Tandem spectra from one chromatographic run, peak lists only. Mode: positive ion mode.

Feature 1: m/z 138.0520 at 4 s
strong (>30%): 138.055
medium (5-30%): 81.938 96.077 94.068 122.940
weak (<5%): 77.037 93.049 94.973 109.943 92.051 65.038 123.090 82.939 80.992 97.931 110.062 97.080 96.924

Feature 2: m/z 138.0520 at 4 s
strong (>30%): 138.055 92.049 94.064 81.938
medium (5-30%): 96.080 78.034 55.934 81.054 67.053 95.070 72.936 109.943 79.043 83.942 120.048 69.940 122.953 93.060

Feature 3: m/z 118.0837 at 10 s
strong (>30%): 118.086
medium (5-30%): 59.073
weak (<5%): 60.075 79.053 76.937 89.936 58.065 90.904 91.056 94.046

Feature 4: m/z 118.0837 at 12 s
strong (>30%): 59.071 89.932 62.980 93.069
medium (5-30%): 102.956 94.039 104.971 91.055 58.063

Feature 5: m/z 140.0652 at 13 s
strong (>30%): 96.082 81.053
medium (5-30%): 140.066 85.932 111.895 53.037 56.965 83.059 112.873
weak (<5%): 96.924 88.032

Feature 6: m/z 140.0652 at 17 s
strong (>30%): 140.068 96.077
medium (5-30%): 82.061 81.055 112.988
weak (<5%): 94.069 97.079 83.937 70.959 84.957 52.999 81.001 83.929 99.923

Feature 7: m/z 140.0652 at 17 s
strong (>30%): 96.079 140.068 62.985 96.933 52.999 56.943 60.987 68.049
medium (5-30%): 97.080 70.062 56.964 81.057 94.065

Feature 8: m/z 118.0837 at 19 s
strong (>30%): 118.087
medium (5-30%): 59.074 58.065
weak (<5%): 91.060 62.927 89.930 90.960

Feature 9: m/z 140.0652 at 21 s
strong (>30%): 81.047 140.068 96.079
medium (5-30%): 71.057 53.000 97.081 68.052 113.068 124.117 82.057 82.993 56.943 70.064 83.057 80.995 112.062 82.048 122.061

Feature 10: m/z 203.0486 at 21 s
strong (>30%): 203.050
medium (5-30%): 146.089 185.084 177.972 144.021 156.086
weak (<5%): 118.067 168.981 109.031 141.050 179.089

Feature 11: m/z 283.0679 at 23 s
strong (>30%): 109.060 110.050 69.019 120.065 55.005 120.075 169.043
medium (5-30%): 176.063 135.078 165.016 138.039 123.994 123.050 97.013 133.047 55.926 93.031 96.052

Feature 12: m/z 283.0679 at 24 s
strong (>30%): 110.057 219.056 219.026 258.124 213.105 122.054 192.029
medium (5-30%): 151.968 190.996 212.118 166.043 237.033 208.983 222.096 221.058 195.028 212.098 220.057

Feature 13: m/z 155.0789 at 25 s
strong (>30%): 70.053 82.052
medium (5-30%): 127.071 85.028 99.078 128.074 83.060 58.015
weak (<5%): 71.058 55.042 53.030

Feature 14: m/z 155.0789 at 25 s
strong (>30%): 70.053
medium (5-30%): 58.016 55.031 83.057 82.051 68.038 85.026 95.046 53.027 57.034
weak (<5%): 59.022

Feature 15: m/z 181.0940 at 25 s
strong (>30%): 70.053 55.043
medium (5-30%): 56.038 84.032 55.004 67.041 68.037 126.056 71.059 125.054 84.066 72.066 110.045 85.033 130.047 165.083
weak (<5%): 163.104 109.062

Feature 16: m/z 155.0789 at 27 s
strong (>30%): 70.053
medium (5-30%): 127.072 112.966 82.053 125.056 71.059 70.885
weak (<5%): 128.075

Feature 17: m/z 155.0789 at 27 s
strong (>30%): 70.054 82.052 127.070
medium (5-30%): 57.033 85.024 112.058 55.027 71.060 55.922 58.054 84.041 84.067
weak (<5%): 137.056 56.036

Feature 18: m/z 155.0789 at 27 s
strong (>30%): 70.052
medium (5-30%): 93.048 58.017 97.027 81.030 126.073 72.071 55.924 69.042 71.056 57.029
weak (<5%): 56.036

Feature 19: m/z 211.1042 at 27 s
strong (>30%): 86.048 70.052 167.105 208.979 139.107 193.080
medium (5-30%): 166.974 71.056 179.034 72.070 170.910 197.037

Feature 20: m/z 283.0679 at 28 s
strong (>30%): 110.059 109.061 120.069 219.033 121.055 137.092 91.039 96.050 83.051 69.939 146.081
medium (5-30%): 139.961 185.088 124.060 98.971 115.041 98.003 195.077

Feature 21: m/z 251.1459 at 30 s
strong (>30%): 110.057 86.083 178.117 166.044 210.999 122.057 223.142 195.094 235.136 113.949
medium (5-30%): 202.981 187.088 208.991 152.992 60.041 190.016 162.985 234.036

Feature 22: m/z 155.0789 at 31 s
strong (>30%): 70.053
medium (5-30%): 82.054 127.074 99.077 85.027 98.042 58.020
weak (<5%): 71.054 112.062 138.040 103.043 57.007

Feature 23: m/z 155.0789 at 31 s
strong (>30%): 70.053
medium (5-30%): 82.051 58.017 53.030 56.002 67.027
weak (<5%): 128.029 71.046 65.025 85.034 55.043 57.009

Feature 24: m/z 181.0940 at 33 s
strong (>30%): 70.052 121.048 125.057 151.067 80.037 84.028 110.017 163.114
medium (5-30%): 153.122 127.074 140.060 100.098

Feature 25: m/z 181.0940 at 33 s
strong (>30%): 70.053 125.056 55.041 73.071
medium (5-30%): 84.033 99.076 125.083 121.063 60.031 150.107 134.878 98.044 155.102 82.051 69.057 72.068 166.023 127.073

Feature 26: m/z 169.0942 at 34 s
strong (>30%): 70.054 68.040 71.055 129.052 69.043
medium (5-30%): 114.001 167.062 96.071 58.019 153.055 149.092 72.036 126.075 125.093 67.001 127.025 54.928 107.056

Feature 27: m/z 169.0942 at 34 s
strong (>30%): 70.053
medium (5-30%): 68.037 72.031 56.038 83.061 128.034 71.057 84.035 97.074 97.027
weak (<5%): 72.067 55.922 137.055 104.035 108.052 109.064 66.020

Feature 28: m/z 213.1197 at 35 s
strong (>30%): 86.050 72.071
medium (5-30%): 68.040 122.085 170.051 185.115 100.065 198.050 171.065 55.046 123.090 126.044 81.010 83.940 141.115 70.054 57.036 158.108

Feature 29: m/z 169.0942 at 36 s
strong (>30%): 70.056
medium (5-30%): 71.056 68.039 72.035 86.050 84.031 114.043 151.073 123.044 140.058 127.029 98.032 141.096 153.052 56.043 124.064 69.042 152.040

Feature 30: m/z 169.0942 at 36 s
strong (>30%): 70.056 72.033
medium (5-30%): 68.040 71.057 124.055 98.000 80.038 82.051 108.055 53.030 93.033 83.991 98.049 70.983 97.029 66.022 58.057 124.082

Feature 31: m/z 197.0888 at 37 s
strong (>30%): 68.040 86.049 141.054 56.040
medium (5-30%): 58.055 84.032 57.026 80.038 109.064 112.030 87.054 123.047 54.026 69.044 72.926 56.004 97.027 55.009

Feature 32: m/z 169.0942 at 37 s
strong (>30%): 70.055
medium (5-30%): 72.035 56.039 96.072 68.042
weak (<5%): 86.085 71.058 58.056 58.032 141.087 125.096 98.051

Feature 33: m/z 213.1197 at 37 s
strong (>30%): 185.115 86.048 114.044 186.118 110.048 68.041
medium (5-30%): 139.112 197.116 72.071 86.085 157.125 198.060 98.046 169.120 189.064 158.050 159.134 130.037

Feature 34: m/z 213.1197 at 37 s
strong (>30%): 86.050 68.040 55.047 72.070 170.062 58.057 56.042
medium (5-30%): 69.045 73.073 107.066 130.040 157.054 126.029 98.037 171.057 118.029 54.024 108.067

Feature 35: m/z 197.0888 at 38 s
strong (>30%): 68.040 86.050
medium (5-30%): 58.057 84.036 141.056 55.010 56.041 96.034 95.021 97.043 69.022 57.043 96.961
weak (<5%): 67.031 69.044 87.045 153.048 67.008

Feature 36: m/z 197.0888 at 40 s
strong (>30%): 141.056 86.051
medium (5-30%): 84.033 68.041 114.046 127.074 86.084 102.046 142.058 56.002 99.044 152.078 58.021 87.052 169.084 113.061
weak (<5%): 151.075 151.047

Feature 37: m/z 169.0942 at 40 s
strong (>30%): 70.056
medium (5-30%): 72.036 86.049 68.041 72.071 169.092 109.065 98.037 98.090 98.052 126.068
weak (<5%): 126.079 152.056 142.123 69.046 55.047 125.065 85.032

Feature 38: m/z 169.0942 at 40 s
strong (>30%): 70.055 68.039
medium (5-30%): 56.041 54.024 69.035 80.039 59.922 86.049 107.056 138.026 71.060 57.976 57.014 85.029 72.035 58.055 98.046
weak (<5%): 55.044

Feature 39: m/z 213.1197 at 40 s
strong (>30%): 68.040 86.051 72.073
medium (5-30%): 69.048 55.047 56.042 58.058 85.020 58.020 87.055 114.086 170.057 84.071 96.059 80.038 118.025 70.053 169.059

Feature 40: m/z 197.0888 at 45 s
strong (>30%): 86.037 68.028 141.040 84.023 58.044
medium (5-30%): 54.996 87.041 56.029 80.023 69.033 113.047 54.014 78.020 55.992 59.037
weak (<5%): 71.047 114.028 115.037

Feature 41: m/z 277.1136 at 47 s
strong (>30%): 136.047 86.037 171.047
medium (5-30%): 77.013 262.126 147.016 172.048 160.005 232.072 250.977 107.027 197.063 245.069 87.037 161.033 262.910 249.096

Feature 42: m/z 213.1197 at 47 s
strong (>30%): 185.100 122.042 86.036 139.094 72.058 157.111 143.945 168.949 159.042 150.956 102.010 158.048
medium (5-30%): 164.846 140.889 171.848 169.072 185.957 186.042

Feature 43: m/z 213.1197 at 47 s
strong (>30%): 68.027 72.059 55.033 170.035 80.026 86.035 58.985 88.889 110.070
medium (5-30%): 59.048 84.057 94.038 73.061 188.085 60.021 97.012 170.058 172.057

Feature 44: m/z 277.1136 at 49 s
strong (>30%): 136.048 86.036 107.024 170.040 114.032 137.053 169.041
medium (5-30%): 200.036 234.134 154.963 136.999 124.084 84.022 204.060 252.082 232.074 144.049 171.052

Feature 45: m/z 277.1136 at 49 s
strong (>30%): 107.025 68.028
medium (5-30%): 116.038 70.042 82.955 136.046 164.038 86.037 137.053 94.999 81.939 73.004 96.053 59.053 84.936 146.031 91.028 135.010

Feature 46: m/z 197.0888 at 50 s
strong (>30%): 86.038 68.028 58.045
medium (5-30%): 123.030 84.021 69.030 70.042 56.026 53.021 141.039 82.040 71.038 55.992 141.075
weak (<5%): 54.014 95.033 142.042

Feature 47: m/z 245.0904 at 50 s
strong (>30%): 197.064
medium (5-30%): 198.070 82.041 175.059 203.054 91.028 201.068 230.051 120.052 158.032 148.010 218.991 231.039 220.025 158.976 130.038 60.990 228.042

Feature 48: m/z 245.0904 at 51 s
strong (>30%): 91.029 86.035
medium (5-30%): 141.040 65.016 70.042 159.037 92.029 82.043 147.064 131.043 188.079 110.033 67.957 68.025 201.076 190.058 201.042 77.017

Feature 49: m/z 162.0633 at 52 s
strong (>30%): 120.041 93.032 79.039 78.021 66.019
medium (5-30%): 121.045 77.026 118.025 147.076 55.040 146.038 68.036 67.017 106.050 79.020 121.061 80.033 102.937

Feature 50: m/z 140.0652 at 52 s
strong (>30%): 96.064
medium (5-30%): 85.027 52.986 81.041 102.941 86.043
weak (<5%): 72.923 113.094 66.027 82.047 96.033 98.043

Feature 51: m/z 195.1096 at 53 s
strong (>30%): 70.048 98.041 169.113
medium (5-30%): 101.051 86.077 141.087 152.089 124.097 84.063 127.069 57.018 151.108 100.055 139.002 69.051 73.019 116.132 167.938

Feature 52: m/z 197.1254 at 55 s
strong (>30%): 70.050 136.094 153.120 170.126 169.118 86.082 141.086
medium (5-30%): 171.138 72.065 171.128 85.024 118.051 170.076 86.044 126.014 154.110 83.985 141.124

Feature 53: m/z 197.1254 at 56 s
strong (>30%): 70.046
medium (5-30%): 68.032 124.089 100.056 72.062 136.090 86.041 154.049 141.114 71.050 169.111
weak (<5%): 154.117 144.950 71.032 180.079 140.902 126.094 143.056

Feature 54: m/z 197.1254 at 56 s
strong (>30%): 70.046
medium (5-30%): 68.030 55.037 72.063 154.050 56.038 80.029
weak (<5%): 71.051 74.039 53.021 56.019 125.091 109.017 69.055 95.063 84.011

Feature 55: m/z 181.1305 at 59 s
strong (>30%): 68.045 153.133 181.130 136.107 86.093
medium (5-30%): 70.061 153.056 124.035 155.073 80.042 69.052 136.069 137.035 165.058 157.068 125.062

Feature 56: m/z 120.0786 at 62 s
strong (>30%): 103.023 77.009 91.021
medium (5-30%): 93.038 65.012 50.997 78.012 94.042 104.027
weak (<5%): 92.021

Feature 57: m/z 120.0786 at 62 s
strong (>30%): 77.009 50.998
medium (5-30%): 78.010 91.026 51.998 94.008 67.001 103.021 61.987 67.016 65.011 62.995
weak (<5%): 92.023 118.030 66.020 89.006

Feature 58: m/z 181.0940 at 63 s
strong (>30%): 125.037 154.030 70.038 84.016
medium (5-30%): 153.067 56.023 155.029 98.028 128.024 110.060 95.028 86.030 121.040 126.013 127.021 136.048 179.021
weak (<5%): 126.040

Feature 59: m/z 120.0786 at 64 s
strong (>30%): 103.022 77.009
medium (5-30%): 91.023 104.026 93.039
weak (<5%): 50.996 92.027 92.867 78.012

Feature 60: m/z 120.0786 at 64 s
strong (>30%): 77.009 50.997
medium (5-30%): 65.010 91.024 78.012 51.999 62.994
weak (<5%): 66.014 103.025

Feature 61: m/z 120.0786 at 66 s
strong (>30%): 103.021 93.039
medium (5-30%): 77.006 91.023 104.022 94.046
weak (<5%): 95.017

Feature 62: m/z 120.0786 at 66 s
strong (>30%): 50.997 77.009 65.009
medium (5-30%): 91.024 94.004 54.007
weak (<5%): 78.012 81.025 52.004 117.022

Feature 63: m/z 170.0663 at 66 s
strong (>30%): 86.030
medium (5-30%): 69.027 68.022 126.010 125.037 98.018 58.001 116.020 53.013
weak (<5%): 58.039 84.049 155.034 118.045 85.007 83.009 112.003 59.043 167.032

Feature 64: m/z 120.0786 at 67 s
strong (>30%): 103.022 77.009
medium (5-30%): 91.021 118.031 93.038 94.032 79.024
weak (<5%): 101.010 78.011 65.010

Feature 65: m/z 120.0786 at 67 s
strong (>30%): 50.996 77.010
medium (5-30%): 91.025 65.010 67.001 51.991 52.006 103.021 72.979
weak (<5%): 65.984

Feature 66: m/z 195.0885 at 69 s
strong (>30%): 151.108 169.118 70.049 122.066

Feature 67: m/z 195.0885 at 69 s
strong (>30%): 115.038 70.050 89.021
medium (5-30%): 125.057 140.033 113.017 91.038 80.031 69.055 178.037 106.010 193.056 154.058 151.061 108.028 167.055 116.042 169.058

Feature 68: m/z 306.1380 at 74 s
strong (>30%): 306.142
weak (<5%): 186.103 99.043 90.055 234.093 137.073 290.141

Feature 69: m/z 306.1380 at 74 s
strong (>30%): 194.086 278.094 277.962 137.068 222.153 261.098 267.054 69.036 105.082 218.053
medium (5-30%): 291.160 145.047 220.064 275.139

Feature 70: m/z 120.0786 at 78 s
strong (>30%): 77.008 50.997
medium (5-30%): 65.010 78.012 91.021 52.003 102.021 66.998 62.993 51.993

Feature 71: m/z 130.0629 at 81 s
strong (>30%): 77.037 51.022
medium (5-30%): 103.055 58.063 50.013 78.031 90.047
weak (<5%): 78.040 117.055 102.048 105.071

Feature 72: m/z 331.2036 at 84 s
strong (>30%): 331.207
weak (<5%): 317.131 187.122 302.152 243.119 188.145 287.019 215.111 271.066 182.044

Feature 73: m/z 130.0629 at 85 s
strong (>30%): 77.038 51.022
medium (5-30%): 78.042 103.053 58.063
weak (<5%): 102.044 130.063

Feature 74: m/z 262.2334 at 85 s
strong (>30%): 262.236
medium (5-30%): 200.206 242.043 201.198 219.180 205.170 102.087
weak (<5%): 88.073 168.102 234.161 201.090

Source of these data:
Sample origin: Antarctic bacteria
MS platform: Agilent QTOF
Treatment: sodium nitroprusside (SNP)
Medium: YEME
Project: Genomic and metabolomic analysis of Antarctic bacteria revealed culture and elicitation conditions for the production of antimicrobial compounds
